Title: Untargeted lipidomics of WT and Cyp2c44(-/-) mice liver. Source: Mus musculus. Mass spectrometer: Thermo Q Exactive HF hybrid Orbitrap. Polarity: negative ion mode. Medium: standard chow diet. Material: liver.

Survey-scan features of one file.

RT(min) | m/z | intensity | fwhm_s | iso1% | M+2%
4.30 | 1025.5647 | 1.1e6 | 6 | 61 | 18
4.30 | 1001.5645 | 3.0e5 | 6 | 53 | -
4.30 | 303.2337 | 1.9e5 | 62 | - | -
4.30 | 425.2920 | 1.9e5 | 34 | - | -
4.30 | 569.3685 | 1.4e5 | 28 | - | -
4.30 | 355.2499 | 1.4e5 | 16 | - | -
4.30 | 442.3261 | 1.2e5 | 10 | - | -
4.30 | 523.3646 | 1.2e5 | 69 | - | -
4.30 | 624.2026 | 1.0e5 | 5 | - | -
4.30 | 481.3175 | 1.0e5 | 34 | - | -
4.30 | 529.3021 | 9.3e4 | 9 | - | -
4.30 | 259.1552 | 8.8e4 | 99 | - | -
4.30 | 269.1033 | 8.1e4 | 91 | - | -
4.30 | 551.3601 | 8.1e4 | 25 | - | -
4.32 | 592.2657 | 5.0e5 | 8 | 31 | -
4.32 | 321.2441 | 4.7e5 | 7 | 23 | -
4.32 | 568.2653 | 2.9e5 | 7 | 29 | -
4.32 | 662.9510 | 2.0e5 | 6 | - | -
4.32 | 489.2762 | 1.6e5 | 8 | - | -
4.32 | 501.2373 | 1.1e5 | 12 | - | -
4.32 | 583.3477 | 9.2e4 | 46 | - | -
4.33 | 359.2234 | 2.0e5 | 7 | - | -
4.33 | 653.3011 | 1.0e5 | 5 | - | -
4.33 | 389.2339 | 9.8e4 | 5 | - | -
4.33 | 261.0983 | 8.1e4 | 188 | - | -
4.35 | 499.3075 | 3.1e5 | 6 | - | -
4.35 | 423.3123 | 1.6e5 | 32 | - | -
4.35 | 538.2939 | 9.2e4 | 5 | - | -
4.35 | 305.1765 | 9.1e4 | 20 | - | -
4.37 | 395.3172 | 3.0e5 | 12 | 29 | -
4.37 | 578.3031 | 1.0e5 | 5 | - | -
4.37 | 528.3091 | 9.3e4 | 6 | - | -
4.39 | 369.3016 | 1.0e6 | 7 | 27 | -
4.39 | 656.3185 | 2.3e5 | 6 | 36 | -
4.41 | 544.2665 | 2.7e5 | 7 | 29 | -
4.41 | 371.2598 | 1.4e5 | 12 | - | -
4.41 | 525.3046 | 1.3e5 | 8 | - | -
4.41 | 468.3330 | 1.2e5 | 5 | - | -
4.41 | 483.2952 | 1.0e5 | 9 | - | -
4.41 | 335.2239 | 1.0e5 | 8 | - | -
4.43 | 325.1851 | 5.9e5 | 6 | - | -
4.43 | 311.2602 | 4.7e5 | 6 | 19 | -
4.43 | 381.3019 | 3.7e5 | 7 | 26 | -
4.43 | 552.2742 | 3.5e5 | 5 | 30 | -
4.43 | 493.2636 | 3.0e5 | 7 | 30 | -
4.45 | 371.3176 | 2.3e5 | 8 | - | -
4.47 | 317.2130 | 2.5e5 | 7 | - | -
4.47 | 540.3316 | 1.0e5 | 7 | - | -
4.49 | 411.3123 | 7.1e5 | 11 | 24 | -
4.49 | 429.3228 | 9.9e4 | 39 | - | -
4.51 | 469.3540 | 5.2e5 | 13 | 32 | -
4.51 | 1019.6120 | 5.2e5 | 6 | 54 | -
4.51 | 568.2653 | 2.5e5 | 7 | - | -
4.51 | 412.2534 | 2.4e5 | 6 | 31 | -
4.51 | 1001.5646 | 1.5e5 | 7 | - | -
4.51 | 567.6753 | 1.1e5 | 5 | - | -
4.53 | 632.3182 | 5.3e5 | 7 | 30 | -
4.53 | 1083.6641 | 4.7e5 | 5 | 57 | -
4.53 | 441.3228 | 4.4e5 | 26 | - | -
4.53 | 379.2861 | 4.1e5 | 8 | 20 | -
4.53 | 554.3023 | 2.8e5 | 7 | - | -
4.53 | 313.2757 | 2.4e5 | 11 | - | -
4.53 | 504.3098 | 2.4e5 | 6 | - | -
4.53 | 458.2373 | 2.3e5 | 6 | - | -
4.53 | 243.1967 | 2.1e5 | 7 | - | -
4.53 | 480.3330 | 1.5e5 | 5 | - | -
4.53 | 561.0151 | 1.2e5 | 5 | - | -
4.53 | 648.2928 | 9.4e4 | 5 | - | -
4.53 | 678.3096 | 8.7e4 | 5 | - | -
4.53 | 556.2992 | 8.5e4 | 5 | - | -
4.55 | 527.3590 | 1.9e5 | 40 | 31 | -
4.55 | 552.3318 | 1.2e5 | 7 | - | -
4.55 | 407.2924 | 1.0e5 | 5 | - | -
4.55 | 481.2798 | 8.4e4 | 5 | - | -
4.57 | 517.3545 | 1.0e5 | 5 | - | -
4.59 | 614.3466 | 9.4e5 | 6 | 33 | -
4.59 | 471.3487 | 8.8e5 | 6 | 31 | -
4.59 | 571.2893 | 8.2e5 | 6 | 31 | 8
4.59 | 341.2705 | 1.8e5 | 8 | - | -
4.59 | 460.2534 | 9.7e4 | 5 | - | -
4.61 | 542.3478 | 1.8e5 | 5 | 50 | 28
4.63 | 496.2690 | 4.1e5 | 7 | 29 | -
4.63 | 528.2740 | 3.5e5 | 6 | - | -
4.63 | 345.2444 | 2.0e5 | 8 | - | -
4.65 | 544.2667 | 2.9e5 | 6 | 28 | -
4.65 | 323.0971 | 1.6e5 | 5 | - | -
4.65 | 368.0941 | 1.5e5 | 6 | - | -
4.65 | 612.2540 | 8.2e4 | 5 | - | -
4.67 | 456.3338 | 8.1e5 | 5 | 25 | -
4.67 | 392.2928 | 1.2e5 | 6 | - | -
4.67 | 648.3528 | 9.8e4 | 10 | 38 | -
4.67 | 223.1707 | 9.4e4 | 5 | - | -
4.69 | 293.2130 | 8.2e5 | 6 | 20 | -
4.71 | 438.2634 | 4.0e5 | 7 | 24 | -
4.71 | 658.3348 | 1.8e5 | 6 | - | -
4.73 | 341.2132 | 4.3e5 | 6 | 23 | -
4.73 | 257.2127 | 2.3e5 | 10 | 18 | -
4.73 | 406.2736 | 1.8e5 | 6 | 29 | -
4.73 | 493.2972 | 1.7e5 | 7 | - | -
4.75 | 347.2601 | 2.5e5 | 6 | - | -
4.77 | 614.3470 | 9.2e5 | 6 | 35 | -
4.77 | 461.2682 | 1.5e5 | 9 | 30 | -
4.77 | 662.3683 | 8.4e4 | 10 | - | -
4.79 | 299.2601 | 3.3e5 | 21 | 23 | -
4.79 | 580.2895 | 9.0e4 | 8 | - | -
4.83 | 552.3321 | 7.1e5 | 9 | 38 | 8
4.83 | 317.2132 | 6.8e5 | 6 | 22 | -
4.83 | 269.2128 | 6.4e5 | 6 | 16 | -
4.83 | 515.3390 | 2.1e5 | 5 | - | -
4.85 | 597.3054 | 4.1e5 | 6 | 31 | -
4.85 | 323.2603 | 2.4e5 | 7 | 25 | -
4.85 | 640.3632 | 2.1e5 | 5 | - | -
4.85 | 225.0133 | 1.3e5 | 24 | - | -
4.85 | 669.3254 | 1.1e5 | 9 | - | -
4.88 | 522.2844 | 1.7e5 | 6 | - | -
4.88 | 445.2731 | 1.1e5 | 9 | - | -
4.90 | 506.2894 | 6.5e5 | 6 | 26 | -
4.90 | 381.3021 | 4.4e5 | 7 | 26 | -
4.90 | 248.9609 | 1.6e5 | 23 | - | -
4.90 | 325.2757 | 1.5e5 | 10 | - | -
4.92 | 509.2892 | 7.9e5 | 6 | 27 | -
4.92 | 337.2066 | 2.5e5 | 5 | - | -
4.94 | 483.2738 | 4.4e5 | 6 | 26 | -
4.95 | 464.2786 | 4.2e5 | 7 | 28 | -
4.95 | 373.2754 | 3.6e5 | 6 | 25 | -
4.95 | 271.2282 | 3.5e5 | 8 | 21 | -
4.95 | 479.3383 | 1.9e5 | 6 | - | -
4.95 | 714.3846 | 1.1e5 | 11 | - | -
4.97 | 608.3185 | 6.0e5 | 6 | 30 | -
4.97 | 264.1609 | 4.8e5 | 21 | - | -
4.97 | 480.2738 | 4.3e5 | 6 | - | -
4.97 | 614.3463 | 3.3e5 | 5 | - | -
4.97 | 480.3099 | 3.0e5 | 6 | - | -
4.97 | 530.3032 | 2.8e5 | 6 | - | -
4.97 | 418.3083 | 1.2e5 | 6 | - | -
4.97 | 676.3060 | 8.8e4 | 6 | - | -
4.99 | 590.3106 | 4.4e5 | 7 | 31 | -
4.99 | 393.3019 | 1.3e5 | 8 | - | -
5.01 | 451.3437 | 3.5e5 | 10 | 29 | -
5.01 | 550.3523 | 1.7e5 | 5 | 52 | -
5.01 | 321.2444 | 1.3e5 | 16 | - | -
5.01 | 345.2443 | 8.2e4 | 7 | - | -
5.04 | 798.4427 | 1.4e5 | 7 | 44 | -
5.04 | 650.3684 | 1.3e5 | 7 | - | -
5.06 | 299.0967 | 2.8e5 | 5 | - | -
5.06 | 784.4266 | 1.9e5 | 10 | 38 | -
5.06 | 539.3217 | 1.8e5 | 7 | - | -
5.06 | 344.0942 | 1.7e5 | 5 | - | -
5.06 | 626.3318 | 1.1e5 | 8 | - | -
5.08 | 339.2008 | 5.7e5 | 5 | - | -
5.08 | 444.3338 | 2.6e5 | 5 | - | -
5.08 | 248.9608 | 1.7e5 | 7 | - | -
5.08 | 613.4318 | 1.2e5 | 23 | 36 | -
5.08 | 484.3731 | 1.0e5 | 17 | - | -
5.08 | 582.3053 | 9.4e4 | 10 | - | -
5.10 | 526.2947 | 6.8e5 | 5 | 31 | -
5.10 | 392.2640 | 1.7e5 | 6 | - | -
5.10 | 664.3838 | 1.3e5 | 5 | - | -
5.10 | 407.3175 | 8.9e4 | 7 | - | -
5.10 | 954.4474 | 8.8e4 | 21 | - | -
5.11 | 423.3487 | 1.6e5 | 14 | - | -
5.13 | 616.3618 | 4.9e5 | 5 | - | -
5.13 | 520.2662 | 2.5e5 | 5 | - | -
5.13 | 509.2892 | 2.1e5 | 7 | - | -
5.13 | 337.2758 | 1.4e5 | 7 | - | -
5.13 | 511.3267 | 1.3e5 | 8 | - | -
5.13 | 768.3954 | 1.2e5 | 10 | - | -
5.15 | 696.3735 | 3.9e5 | 7 | 35 | 21
5.15 | 680.3780 | 1.4e5 | 10 | - | -
5.15 | 409.2368 | 9.3e4 | 5 | - | -
5.17 | 634.3342 | 4.0e5 | 5 | 34 | -
5.17 | 383.2811 | 3.5e5 | 12 | 26 | -
5.17 | 362.1548 | 1.6e5 | 7 | - | -
5.17 | 572.3845 | 1.2e5 | 5 | - | -
5.17 | 1010.5109 | 1.2e5 | 18 | - | -
5.17 | 616.3258 | 1.2e5 | 6 | - | -
5.17 | 710.3902 | 8.1e4 | 10 | - | -
5.19 | 556.3175 | 2.2e5 | 6 | - | -
5.19 | 506.3243 | 2.0e5 | 5 | - | -
5.19 | 437.3280 | 1.6e5 | 6 | - | -
5.19 | 890.4676 | 1.2e5 | 11 | - | -
5.19 | 443.3015 | 1.2e5 | 4 | - | -
5.21 | 416.2810 | 7.6e5 | 4 | - | -
5.23 | 300.9644 | 4.0e5 | 6 | - | -
5.23 | 319.2283 | 3.2e5 | 6 | - | -
5.23 | 510.2844 | 2.2e5 | 5 | - | -
5.23 | 470.3492 | 2.1e5 | 4 | - | -
5.25 | 540.1104 | 1.1e6 | 5 | - | -
5.25 | 258.9162 | 2.8e5 | 5 | - | -
5.25 | 612.3517 | 2.5e5 | 5 | - | -
5.25 | 1103.6497 | 2.4e5 | 6 | 72 | -
5.25 | 258.9244 | 2.0e5 | 4 | - | -
5.25 | 584.3551 | 1.7e5 | 5 | - | -
5.25 | 582.3406 | 1.6e5 | 4 | - | -
5.27 | 543.4592 | 1.2e6 | 9 | - | -
5.27 | 968.6168 | 4.1e5 | 4 | - | -
5.27 | 336.2549 | 3.4e5 | 4 | - | -
5.27 | 1025.6350 | 2.0e5 | 5 | - | -
5.27 | 557.3214 | 1.8e5 | 9 | - | -
5.27 | 524.4029 | 1.2e5 | 9 | - | -
5.27 | 554.4133 | 8.9e4 | 12 | - | -
5.28 | 528.3106 | 1.1e6 | 5 | 29 | -
5.28 | 432.3335 | 6.3e5 | 5 | 22 | -
5.30 | 395.3169 | 7.1e5 | 15 | 24 | -
5.30 | 552.2940 | 4.6e5 | 6 | - | -
5.30 | 1119.6843 | 2.6e5 | 7 | 70 | -
5.30 | 624.2909 | 1.4e5 | 8 | - | -
5.30 | 537.3798 | 1.2e5 | 5 | - | -
5.30 | 609.4009 | 1.0e5 | 13 | - | -
5.32 | 656.3786 | 7.8e5 | 5 | 41 | -
5.32 | 485.3368 | 6.1e5 | 6 | - | -
5.32 | 497.3853 | 3.0e5 | 17 | - | -
5.32 | 499.3643 | 2.8e5 | 9 | - | -
5.32 | 399.3492 | 1.2e5 | 15 | - | -
5.34 | 275.2019 | 8.0e5 | 5 | - | -
5.34 | 439.3429 | 6.5e5 | 13 | 29 | -
5.34 | 413.3279 | 4.6e5 | 6 | 24 | -
5.34 | 922.4576 | 2.9e5 | 19 | 50 | -
5.34 | 628.3476 | 2.3e5 | 5 | - | -
5.34 | 375.1278 | 1.7e5 | 5 | - | -
5.34 | 718.3931 | 1.3e5 | 10 | - | -
5.34 | 722.3900 | 1.3e5 | 8 | - | -
5.34 | 482.3579 | 1.1e5 | 12 | - | -
5.34 | 724.4051 | 1.1e5 | 7 | - | -
5.34 | 567.3898 | 1.1e5 | 6 | - | -
5.34 | 241.1447 | 1.0e5 | 26 | - | -
5.34 | 513.3811 | 9.9e4 | 27 | - | -
5.34 | 493.3548 | 8.7e4 | 16 | - | -
5.34 | 711.4686 | 8.6e4 | 14 | - | -
5.34 | 375.2673 | 8.4e4 | 9 | - | -
5.34 | 524.2786 | 8.2e4 | 23 | - | -
5.36 | 407.3171 | 1.1e6 | 5 | 24 | -
5.36 | 947.6114 | 8.6e5 | 6 | 58 | 15
5.36 | 449.8977 | 5.3e5 | 7 | - | -
5.36 | 341.3065 | 4.4e5 | 6 | - | -
5.36 | 524.2993 | 2.6e5 | 6 | - | -
5.36 | 285.2437 | 1.7e5 | 8 | - | -
5.36 | 1010.5111 | 1.5e5 | 13 | 49 | -
5.36 | 526.3832 | 1.3e5 | 38 | - | -
5.36 | 692.3780 | 8.3e4 | 7 | - | -
5.36 | 377.1822 | 8.1e4 | 15 | - | -
5.38 | 520.2656 | 8.6e5 | 7 | 24 | -
5.38 | 726.4203 | 6.9e5 | 6 | 43 | -
5.38 | 1358.8487 | 6.9e5 | 5 | - | -
5.38 | 454.6790 | 5.1e5 | 7 | - | -
5.38 | 931.5807 | 3.8e5 | 5 | - | -
5.38 | 891.4725 | 2.5e5 | 7 | 44 | -
5.38 | 552.2051 | 2.3e5 | 5 | - | -
5.38 | 469.2818 | 1.2e5 | 6 | - | -
5.40 | 845.4682 | 9.4e5 | 6 | 54 | -
5.40 | 255.2327 | 3.7e5 | 9 | 17 | -
5.40 | 566.2692 | 2.2e5 | 6 | - | -
5.40 | 536.2403 | 1.5e5 | 7 | - | -
5.40 | 640.3463 | 8.2e4 | 7 | - | -
5.40 | 674.3681 | 8.1e4 | 15 | - | -
5.41 | 634.3724 | 2.3e5 | 5 | - | -
5.41 | 732.4095 | 1.4e5 | 12 | - | -
5.41 | 706.3942 | 1.0e5 | 9 | - | -
5.43 | 319.2284 | 5.2e5 | 6 | - | -
5.43 | 568.3257 | 4.3e5 | 5 | - | -
5.43 | 506.3252 | 3.9e5 | 5 | 33 | -
5.43 | 427.3067 | 2.7e5 | 7 | - | -
5.43 | 466.2932 | 2.2e5 | 7 | - | -
5.43 | 554.3448 | 1.7e5 | 5 | - | -
5.43 | 989.5863 | 1.4e5 | 6 | - | -
5.43 | 362.1551 | 1.3e5 | 9 | - | -
5.43 | 641.3780 | 1.2e5 | 5 | - | -
5.43 | 720.4099 | 1.0e5 | 11 | - | -
5.43 | 555.3525 | 1.0e5 | 10 | - | -
5.43 | 648.3514 | 1.0e5 | 8 | - | -
5.46 | 554.3093 | 1.1e6 | 7 | 31 | -
5.46 | 528.3099 | 5.6e5 | 6 | 31 | -
5.46 | 634.3341 | 5.3e5 | 6 | 38 | -
5.46 | 556.3172 | 3.6e5 | 6 | - | -
5.46 | 269.2123 | 2.7e5 | 8 | - | -
5.46 | 540.2960 | 2.5e5 | 5 | - | -
5.46 | 682.3937 | 2.2e5 | 6 | 45 | -
5.46 | 438.3672 | 1.4e5 | 9 | - | -
5.48 | 684.4093 | 3.0e5 | 22 | 44 | -
5.48 | 531.3481 | 1.6e5 | 5 | - | -
5.48 | 632.3571 | 1.2e5 | 11 | - | -
5.48 | 630.3419 | 1.1e5 | 13 | - | -
5.49 | 650.3673 | 7.3e5 | 6 | 37 | -
5.49 | 368.2808 | 3.9e5 | 5 | - | -
5.49 | 668.3785 | 2.4e5 | 6 | - | -
5.49 | 698.4250 | 1.6e5 | 14 | 47 | -
5.49 | 592.3263 | 1.3e5 | 8 | - | -
5.49 | 257.2126 | 1.1e5 | 9 | - | -
5.51 | 564.3311 | 2.9e5 | 6 | - | -
5.51 | 676.3837 | 2.5e5 | 5 | 34 | -
5.51 | 448.2870 | 2.2e5 | 5 | - | -
5.51 | 738.4209 | 1.9e5 | 7 | 41 | -
5.53 | 752.4362 | 9.4e5 | 7 | 46 | 14
5.53 | 423.3487 | 6.0e5 | 5 | 29 | -
5.53 | 484.3311 | 3.9e5 | 6 | - | -
5.53 | 350.2707 | 2.5e5 | 6 | - | -
5.53 | 597.3612 | 2.0e5 | 20 | - | -
5.53 | 857.4301 | 2.0e5 | 6 | - | -
5.53 | 534.2840 | 1.9e5 | 7 | - | -
5.53 | 620.3579 | 1.6e5 | 8 | - | -
5.53 | 618.3414 | 1.5e5 | 6 | - | -
5.53 | 440.3828 | 8.5e4 | 15 | - | -
5.55 | 931.5823 | 2.1e5 | 6 | - | -
5.55 | 475.7053 | 2.0e5 | 6 | - | -
5.55 | 480.9046 | 2.0e5 | 6 | - | -
5.55 | 578.2184 | 1.3e5 | 5 | - | -
5.55 | 840.4678 | 8.3e4 | 12 | - | -
5.57 | 546.2818 | 8.2e5 | 7 | 26 | -
5.57 | 550.3159 | 6.2e5 | 8 | 29 | -
5.57 | 504.3102 | 5.8e5 | 6 | - | -
5.57 | 421.3332 | 4.6e5 | 7 | 26 | -
5.57 | 979.5782 | 2.0e5 | 5 | - | -
5.57 | 479.3300 | 1.3e5 | 5 | - | -
5.57 | 999.6434 | 1.1e5 | 5 | - | -
5.57 | 562.2555 | 1.0e5 | 6 | - | -
5.59 | 584.3570 | 1.0e6 | 5 | 29 | -
5.59 | 321.2442 | 4.0e5 | 6 | - | -
5.59 | 595.3451 | 1.1e5 | 14 | - | -
5.59 | 614.2674 | 1.1e5 | 6 | - | -
5.61 | 524.3362 | 1.1e6 | 5 | 29 | -
5.61 | 599.3204 | 8.6e5 | 6 | 35 | -
5.61 | 666.3627 | 5.4e5 | 8 | 33 | -
5.61 | 580.3262 | 5.0e5 | 7 | 28 | -
5.61 | 596.3571 | 4.8e5 | 21 | - | -
5.61 | 769.3783 | 1.4e5 | 5 | - | -
5.61 | 492.3100 | 1.1e5 | 5 | - | -
5.61 | 642.3409 | 1.0e5 | 5 | - | -
5.63 | 650.3677 | 1.1e6 | 6 | 33 | -
5.63 | 353.3069 | 9.4e5 | 5 | 25 | -
5.63 | 652.3835 | 6.9e5 | 5 | 40 | -
5.63 | 845.4679 | 3.0e5 | 5 | 48 | -
5.63 | 524.3003 | 2.6e5 | 5 | - | -
5.63 | 523.3260 | 1.7e5 | 5 | - | -
5.65 | 631.3425 | 3.4e5 | 5 | - | -
5.65 | 251.2020 | 3.1e5 | 5 | - | -
5.65 | 668.3791 | 3.0e5 | 6 | - | -
5.65 | 351.1282 | 2.8e5 | 5 | - | -
5.65 | 621.3140 | 2.7e5 | 4 | - | -
5.65 | 557.3640 | 2.2e5 | 8 | - | -
5.65 | 367.2497 | 1.4e5 | 12 | - | -
5.67 | 676.4197 | 3.3e5 | 7 | - | -
5.67 | 546.3203 | 2.1e5 | 8 | - | -
5.69 | 666.3980 | 6.6e5 | 7 | 36 | -
5.69 | 496.3052 | 3.7e5 | 5 | - | -
5.69 | 680.3781 | 2.1e5 | 7 | - | -
5.69 | 581.3675 | 1.2e5 | 7 | - | -
5.71 | 690.3992 | 8.8e5 | 9 | 36 | -
5.71 | 681.2969 | 5.9e5 | 5 | - | -
5.71 | 576.3309 | 5.6e5 | 7 | - | -
5.71 | 596.3213 | 1.4e5 | 7 | - | -
5.73 | 355.3226 | 5.8e5 | 7 | - | -
5.73 | 451.3437 | 4.8e5 | 10 | - | -
5.73 | 713.3526 | 4.5e5 | 5 | - | -
5.73 | 389.2834 | 3.2e5 | 7 | - | -
5.73 | 602.3471 | 3.2e5 | 6 | - | -
5.73 | 586.3150 | 2.9e5 | 5 | - | -
5.73 | 435.2767 | 2.0e5 | 5 | - | -
5.73 | 523.3656 | 1.7e5 | 7 | - | -
5.73 | 457.3185 | 1.1e5 | 14 | - | -
5.73 | 211.0978 | 1.1e5 | 46 | - | -
5.73 | 371.2808 | 1.0e5 | 13 | - | -
5.73 | 269.1396 | 9.4e4 | 40 | - | -
5.75 | 702.3597 | 1.2e6 | 4 | 67 | -
5.75 | 231.9318 | 1.2e6 | 4 | - | -
5.75 | 245.1032 | 1.0e6 | 7 | - | -
5.75 | 397.2601 | 1.0e6 | 4 | - | -
5.75 | 509.3853 | 9.8e5 | 6 | 31 | -
5.75 | 511.4009 | 9.2e5 | 6 | 30 | -
5.75 | 347.2234 | 9.0e5 | 3 | - | -
5.75 | 473.2834 | 8.9e5 | 6 | 34 | -
5.75 | 481.3903 | 8.8e5 | 8 | 35 | -
5.75 | 493.3905 | 8.5e5 | 6 | 35 | -
5.75 | 231.0876 | 7.9e5 | 7 | - | -
5.75 | 497.3856 | 6.7e5 | 6 | 24 | -
5.75 | 483.3692 | 6.5e5 | 31 | - | -
5.75 | 523.4009 | 6.4e5 | 7 | 38 | -
5.75 | 551.4324 | 6.4e5 | 6 | - | -
5.75 | 455.3755 | 6.3e5 | 7 | 27 | -
5.75 | 525.3813 | 6.3e5 | 6 | - | -
5.75 | 553.4119 | 6.3e5 | 7 | 30 | -
5.75 | 539.3962 | 6.2e5 | 6 | 34 | -
5.75 | 283.1920 | 6.1e5 | 7 | - | -
5.75 | 439.3435 | 6.0e5 | 7 | 29 | -
5.75 | 427.3435 | 5.8e5 | 8 | 24 | -
5.75 | 423.3489 | 5.3e5 | 7 | 32 | -
5.75 | 702.3988 | 5.0e5 | 6 | 40 | -
5.75 | 597.4372 | 5.0e5 | 7 | 39 | -
5.75 | 541.4121 | 5.0e5 | 8 | 38 | -
5.75 | 265.1484 | 4.9e5 | 4 | - | -
5.75 | 469.3540 | 4.8e5 | 7 | 39 | -
5.75 | 413.3646 | 4.7e5 | 6 | - | -
5.75 | 329.1614 | 4.6e5 | 7 | - | -
5.75 | 375.1669 | 4.6e5 | 7 | - | -
5.75 | 413.3281 | 4.6e5 | 7 | - | -
5.75 | 446.1407 | 4.5e5 | 6 | 39 | -
5.75 | 403.1980 | 4.5e5 | 6 | - | -
5.75 | 537.4168 | 4.4e5 | 7 | 36 | -
5.75 | 437.3641 | 4.4e5 | 13 | - | -
5.75 | 569.4425 | 4.3e5 | 7 | 39 | -
5.75 | 441.3592 | 4.3e5 | 7 | 28 | -
